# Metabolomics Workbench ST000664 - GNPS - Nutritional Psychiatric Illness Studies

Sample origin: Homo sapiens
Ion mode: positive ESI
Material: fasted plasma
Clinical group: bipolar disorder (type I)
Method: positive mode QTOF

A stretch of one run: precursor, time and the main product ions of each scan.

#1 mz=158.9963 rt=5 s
54.984 → 120
56.964 → 62
71.948 → 101
98.970 → 999
99.974 → 22
116.978 → 42

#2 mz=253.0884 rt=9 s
59.063 → 337
88.937 → 24
114.953 → 26
116.968 → 654
134.978 → 69
195.036 → 999
253.088 → 79

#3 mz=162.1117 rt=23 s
57.030 → 34
58.067 → 357
59.070 → 171
60.080 → 976
85.022 → 999
102.083 → 869
103.034 → 786
120.073 → 98
120.964 → 392
145.029 → 107

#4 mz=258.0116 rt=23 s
121.028 → 8
139.035 → 18
146.956 → 14
152.045 → 12
153.016 → 11
153.054 → 24
158.957 → 20
160.974 → 28
163.075 → 37
165.027 → 11
166.030 → 8
168.024 → 30
173.966 → 20
181.086 → 383
187.982 → 9
188.979 → 35
212.976 → 50
213.983 → 11
217.021 → 37
223.096 → 174
241.104 → 35
258.010 → 999

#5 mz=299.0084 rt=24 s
96.951 → 157
116.898 → 111
130.938 → 450
135.002 → 443
186.999 → 656
197.105 → 201
198.114 → 231
210.109 → 119
211.116 → 431
212.123 → 164
217.019 → 999
225.097 → 456
238.120 → 126
238.997 → 791
239.110 → 190
240.121 → 127
243.062 → 128
243.086 → 191
254.124 → 130
256.116 → 98
271.142 → 202
284.116 → 404

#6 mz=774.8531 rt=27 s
136.943 → 49
176.873 → 83
218.945 → 147
234.916 → 223
276.907 → 138
300.944 → 216
316.908 → 148
316.921 → 439
332.901 → 493
398.937 → 41
414.876 → 42
414.897 → 127
480.931 → 250
496.899 → 999
578.896 → 650
594.871 → 742
610.908 → 154
676.835 → 108
676.877 → 487
676.935 → 216
676.958 → 432
774.857 → 537

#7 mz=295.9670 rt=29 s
59.063 → 902
116.971 → 140
149.018 → 749
149.027 → 343
150.032 → 106
194.073 → 60
196.037 → 242
237.101 → 66
238.090 → 999
279.132 → 216

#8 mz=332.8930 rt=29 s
136.938 → 999
234.904 → 123
234.919 → 620
272.940 → 177
272.958 → 44
289.050 → 91
292.076 → 183

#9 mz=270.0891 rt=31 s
55.057 → 22
58.032 → 51
76.077 → 21
86.024 → 86
88.077 → 29
110.999 → 77
114.088 → 31
117.057 → 24
138.013 → 40
138.993 → 327
145.050 → 26
146.057 → 56
162.008 → 62
180.019 → 22
198.031 → 620
207.083 → 21
210.121 → 43
214.023 → 29
235.162 → 45
252.067 → 29
253.182 → 58
270.089 → 999

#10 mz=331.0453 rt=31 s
91.057 → 115
124.003 → 67
125.990 → 118
128.005 → 102
149.023 → 92
171.077 → 79
179.044 → 80
181.066 → 132
195.043 → 84
207.041 → 362
225.057 → 517
232.988 → 92
243.070 → 70
251.032 → 155
269.045 → 278
270.949 → 391
271.018 → 149
273.010 → 75
278.225 → 188
287.057 → 999
295.229 → 78
314.149 → 133

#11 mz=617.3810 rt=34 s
168.058 → 203
186.068 → 135
242.131 → 999
617.383 → 453

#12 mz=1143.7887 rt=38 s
376.259 → 560
393.285 → 999
751.509 → 303
768.536 → 779
1143.785 → 183

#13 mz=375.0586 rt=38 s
59.061 → 51
147.024 → 243
232.992 → 306
314.972 → 355
314.989 → 999

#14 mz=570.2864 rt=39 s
116.969 → 115
134.980 → 28
195.036 → 967
371.231 → 20
376.262 → 33
570.288 → 999

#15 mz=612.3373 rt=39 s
116.969 → 66
181.102 → 23
195.036 → 430
198.128 → 217
219.173 → 51
225.195 → 35
225.218 → 35
226.196 → 35
237.083 → 999
377.263 → 39
377.289 → 34
612.340 → 227

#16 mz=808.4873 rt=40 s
376.259 → 999
377.263 → 867
393.285 → 732
394.289 → 676

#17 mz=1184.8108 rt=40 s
434.313 → 999
809.561 → 350
1184.810 → 142

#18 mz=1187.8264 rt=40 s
59.065 → 24
432.933 → 24
434.313 → 777
435.312 → 999
436.317 → 628
437.322 → 285
810.519 → 45
810.560 → 71
810.588 → 75
811.566 → 468
812.550 → 86
812.579 → 145
812.599 → 93
1187.838 → 153

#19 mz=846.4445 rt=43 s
119.085 → 117
135.081 → 28
281.139 → 67
415.211 → 999
432.238 → 481
846.443 → 211

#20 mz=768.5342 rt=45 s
376.259 → 999
393.286 → 537
751.511 → 83
768.535 → 168

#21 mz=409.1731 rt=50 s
57.072 → 23
207.115 → 74
224.141 → 48
290.184 → 22
308.197 → 340
374.243 → 283
392.253 → 999
409.172 → 922

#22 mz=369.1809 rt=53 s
59.063 → 30
83.051 → 134
121.068 → 36
129.071 → 26
175.009 → 51
227.047 → 49
239.045 → 40
257.061 → 193
306.871 → 23
309.156 → 34
309.175 → 23
313.119 → 999
352.292 → 24
369.183 → 431

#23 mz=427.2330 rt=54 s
59.063 → 357
233.000 → 14
233.119 → 8
363.326 → 18
387.160 → 10
391.315 → 20
391.341 → 9
410.326 → 13
427.236 → 999

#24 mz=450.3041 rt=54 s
59.062 → 85
119.087 → 87
195.031 → 51
261.000 → 42
337.024 → 33
338.021 → 69
349.093 → 44
365.105 → 25
377.255 → 53
390.246 → 31
391.173 → 69
393.083 → 54
394.086 → 131
397.309 → 39
409.182 → 52
415.320 → 92
432.331 → 65
432.360 → 48
432.892 → 57
433.154 → 397
433.196 → 81
450.303 → 999

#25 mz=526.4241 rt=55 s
133.086 → 92
315.132 → 45
319.260 → 65
327.200 → 319
331.124 → 48
332.134 → 102
333.128 → 96
379.097 → 93
388.199 → 48
389.197 → 100
396.102 → 141
397.113 → 135
435.155 → 148
437.335 → 64
452.158 → 261
452.182 → 58
453.171 → 999
473.358 → 123
491.370 → 332
509.234 → 78
509.354 → 56
509.387 → 148

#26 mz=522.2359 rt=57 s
260.991 → 46
337.023 → 127
393.085 → 387
449.147 → 999
466.170 → 34
505.215 → 56
522.236 → 106

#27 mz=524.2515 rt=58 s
331.130 → 143
377.091 → 61
387.194 → 93
395.101 → 216
433.152 → 79
451.163 → 999
507.222 → 54
524.252 → 96

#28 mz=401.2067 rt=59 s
59.062 → 999
109.108 → 45
122.065 → 21
177.998 → 127
203.148 → 27
214.962 → 85
240.131 → 48
289.067 → 63
289.080 → 32
296.960 → 109
340.956 → 57
341.098 → 57
356.170 → 533

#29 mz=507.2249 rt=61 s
116.965 → 78
134.977 → 25
195.035 → 442
283.117 → 36
321.038 → 44
331.127 → 87
339.252 → 52
377.076 → 27
377.100 → 82
387.187 → 70
395.097 → 102
395.110 → 42
447.059 → 45
447.142 → 45
447.217 → 45
451.123 → 45
451.167 → 999
507.217 → 28

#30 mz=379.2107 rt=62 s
101.060 → 63
149.018 → 318
149.030 → 114
172.944 → 41
214.954 → 999
232.962 → 143
256.945 → 50
256.962 → 200
257.966 → 50
258.949 → 150
258.967 → 150
274.973 → 155
278.975 → 104
279.096 → 52
298.003 → 108
379.212 → 455

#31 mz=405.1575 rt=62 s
59.064 → 84
105.069 → 84
121.065 → 80
129.072 → 62
175.016 → 47
227.040 → 55
293.037 → 232
347.153 → 459
349.099 → 999
388.199 → 396
405.156 → 504

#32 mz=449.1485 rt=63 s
195.036 → 46
227.050 → 74
260.993 → 198
337.026 → 519
388.987 → 32
393.084 → 757
403.329 → 98
431.359 → 102
449.149 → 999

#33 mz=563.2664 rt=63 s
59.062 → 977
59.075 → 128
195.025 → 155
503.119 → 374
503.310 → 999
545.350 → 520

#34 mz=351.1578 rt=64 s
133.027 → 51
148.895 → 27
149.024 → 43
193.065 → 628
203.090 → 59
207.078 → 25
218.069 → 63
221.075 → 33
221.088 → 33
221.106 → 44
231.082 → 150
231.097 → 31
232.989 → 61
233.058 → 61
235.073 → 41
259.074 → 251
259.140 → 21
277.083 → 999
295.095 → 35
319.222 → 74
351.161 → 201

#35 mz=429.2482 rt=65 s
59.060 → 23
59.066 → 88
59.074 → 38
165.093 → 36
178.003 → 9
195.032 → 127
235.181 → 43
249.163 → 22
265.159 → 171
268.262 → 269
368.861 → 54
369.000 → 81
369.194 → 27
371.052 → 121
371.070 → 27
371.159 → 40
371.327 → 54
429.252 → 999

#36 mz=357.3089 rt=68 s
59.062 → 999
81.066 → 20
176.957 → 30
227.045 → 114
256.966 → 194
277.297 → 76
284.114 → 160
315.999 → 81
316.169 → 40
338.969 → 181
339.234 → 42
339.277 → 21
339.322 → 84
340.178 → 91
340.251 → 84
340.362 → 70

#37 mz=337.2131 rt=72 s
59.063 → 999
216.955 → 51
256.963 → 28
279.093 → 184
319.198 → 31
337.211 → 154

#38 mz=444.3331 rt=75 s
57.073 → 28
89.062 → 24
121.064 → 69
133.085 → 56
165.088 → 81
177.113 → 34
209.117 → 67
277.221 → 81
313.104 → 41
315.179 → 418
321.248 → 30
347.313 → 37
363.319 → 23
364.347 → 25
371.157 → 32
391.316 → 50
399.257 → 20
409.314 → 34
409.331 → 20
427.216 → 46
427.301 → 755
444.339 → 999

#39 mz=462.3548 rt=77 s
59.052 → 73
135.080 → 170
139.078 → 90
173.132 → 100
187.148 → 131
205.160 → 201
221.154 → 170
223.169 → 323
341.015 → 317
346.016 → 107
385.297 → 187
391.299 → 151
399.318 → 381
401.979 → 153
409.321 → 579
427.312 → 368
429.081 → 831
445.111 → 81
445.126 → 349
445.323 → 363
445.345 → 363
462.351 → 999

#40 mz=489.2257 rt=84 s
59.063 → 341
86.117 → 70
89.061 → 54
195.034 → 79
237.081 → 198
303.238 → 33
392.340 → 37
489.231 → 999

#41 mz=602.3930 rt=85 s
104.108 → 33
184.074 → 101
526.326 → 61
544.338 → 999
602.387 → 99

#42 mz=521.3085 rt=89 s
86.098 → 46
104.108 → 233
105.111 → 59
125.000 → 62
184.073 → 999
185.077 → 282
258.110 → 22
338.276 → 41
444.257 → 23
503.331 → 472
519.672 → 40

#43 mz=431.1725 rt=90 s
59.063 → 10
116.969 → 27
147.119 → 20
152.991 → 8
161.036 → 11
184.080 → 7
195.036 → 115
215.142 → 14
223.054 → 52
237.083 → 180
243.018 → 42
251.189 → 16
271.205 → 18
273.184 → 23
279.113 → 30
293.194 → 8
311.209 → 13
319.046 → 27
335.178 → 24
375.112 → 87
387.247 → 9
431.175 → 999

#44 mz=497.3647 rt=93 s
86.098 → 28
125.000 → 50
184.073 → 999
185.076 → 296
479.331 → 80

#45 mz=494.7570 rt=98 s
104.105 → 195
117.016 → 64
147.017 → 89
183.042 → 339
184.074 → 999
229.003 → 490
300.301 → 136
305.243 → 103
374.938 → 238
379.099 → 76
431.343 → 122
435.163 → 614
435.183 → 246
476.328 → 214
476.385 → 343
477.213 → 429
477.307 → 86
477.343 → 300
477.393 → 86
477.480 → 214
478.215 → 43
478.311 → 43

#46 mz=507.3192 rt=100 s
104.108 → 88
125.000 → 39
146.983 → 21
163.012 → 25
166.063 → 20
184.073 → 297
195.039 → 82
195.061 → 22
304.027 → 14
313.276 → 109
342.188 → 36
419.259 → 40
459.250 → 398
462.273 → 55
468.784 → 25
478.304 → 34
478.333 → 127
496.343 → 633
496.373 → 17
496.393 → 26
507.326 → 999

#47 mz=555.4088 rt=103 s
104.108 → 31
184.074 → 121
185.076 → 31
479.331 → 67
496.339 → 123
497.342 → 999

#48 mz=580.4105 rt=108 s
104.108 → 24
184.074 → 131
504.345 → 59
522.355 → 999
580.405 → 114

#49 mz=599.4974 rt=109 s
59.063 → 153
104.109 → 23
184.074 → 8
195.036 → 14
217.015 → 11
371.229 → 6
479.315 → 10
485.249 → 7
485.273 → 7
518.332 → 8
529.321 → 9
537.299 → 12
539.325 → 10
541.127 → 9
541.346 → 14
561.289 → 7
564.447 → 9
581.330 → 18
582.169 → 7
582.452 → 7
582.482 → 25
599.496 → 999

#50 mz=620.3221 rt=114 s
104.108 → 39
162.946 → 13
184.073 → 33
259.015 → 6
296.055 → 6
319.198 → 9
321.211 → 26
339.217 → 6
426.360 → 27
445.198 → 31
457.203 → 40
465.182 → 27
475.219 → 10
501.227 → 34
504.276 → 76
521.240 → 8
560.172 → 6
560.200 → 12
560.300 → 129
561.246 → 6
618.343 → 10
620.323 → 999

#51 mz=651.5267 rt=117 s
59.063 → 152
104.108 → 7
184.074 → 21
217.017 → 10
261.108 → 11
319.189 → 6
325.216 → 16
349.202 → 46
371.267 → 17
457.217 → 33
457.322 → 56
468.170 → 9
485.261 → 15
505.305 → 16
510.346 → 12
544.347 → 16
591.260 → 17
593.490 → 8
633.414 → 9
651.529 → 999

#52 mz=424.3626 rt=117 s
71.087 → 31
89.061 → 116
133.084 → 142
134.991 → 25
149.022 → 53
153.002 → 21
177.114 → 107
195.125 → 36
230.250 → 49
239.149 → 222
257.245 → 28
303.214 → 64
304.224 → 155
320.201 → 31
323.182 → 39
323.196 → 97
364.201 → 74
364.234 → 25
407.265 → 26
407.337 → 999
407.910 → 35

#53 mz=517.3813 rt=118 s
119.075 → 12
119.087 → 44
195.031 → 16
232.988 → 17
323.195 → 13
403.277 → 30
457.221 → 32
458.286 → 8
461.167 → 24
464.424 → 24
482.437 → 8
517.383 → 999

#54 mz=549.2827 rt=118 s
59.063 → 174
104.113 → 10
183.045 → 6
184.073 → 34
185.076 → 9
195.034 → 10
228.999 → 8
355.297 → 7
435.167 → 41
491.222 → 10
531.358 → 12
531.385 → 6
547.531 → 18
549.283 → 999

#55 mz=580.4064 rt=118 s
184.072 → 134
504.339 → 56
522.354 → 999
580.408 → 127

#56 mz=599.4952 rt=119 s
319.194 → 999
337.205 → 124

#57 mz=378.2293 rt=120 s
257.967 → 20
319.195 → 999
320.190 → 38
337.209 → 136
378.229 → 190

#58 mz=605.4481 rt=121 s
195.039 → 46
217.020 → 210
237.120 → 25
325.214 → 999
411.043 → 179
434.253 → 60
605.442 → 312

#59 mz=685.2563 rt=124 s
116.967 → 73
195.036 → 999
229.001 → 23
297.235 → 27
341.022 → 24
411.047 → 27
429.102 → 24
430.094 → 38
435.174 → 88
491.372 → 90
622.042 → 33
685.250 → 701

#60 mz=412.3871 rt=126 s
59.063 → 881
146.872 → 21
149.021 → 31
217.019 → 198
218.023 → 168
232.983 → 112
293.004 → 170
295.023 → 18
352.036 → 132
377.294 → 44
412.389 → 999

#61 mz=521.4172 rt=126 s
59.063 → 40
104.107 → 28
117.012 → 30
147.018 → 33
184.072 → 128
195.043 → 119
213.052 → 213
259.010 → 385
327.290 → 26
405.357 → 31
409.113 → 65
461.213 → 30
462.217 → 37
465.179 → 999
467.398 → 32
473.256 → 37
473.277 → 43
485.406 → 26
503.408 → 91
503.428 → 41
510.358 → 217
521.423 → 171

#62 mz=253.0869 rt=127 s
59.063 → 385
88.936 → 27
114.954 → 23
116.968 → 668
134.978 → 53
152.990 → 29
195.036 → 999
253.090 → 92

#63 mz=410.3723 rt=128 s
59.063 → 527
113.134 → 13
149.023 → 158
167.038 → 11
279.157 → 21
335.294 → 20
375.248 → 18
393.227 → 90
410.372 → 999
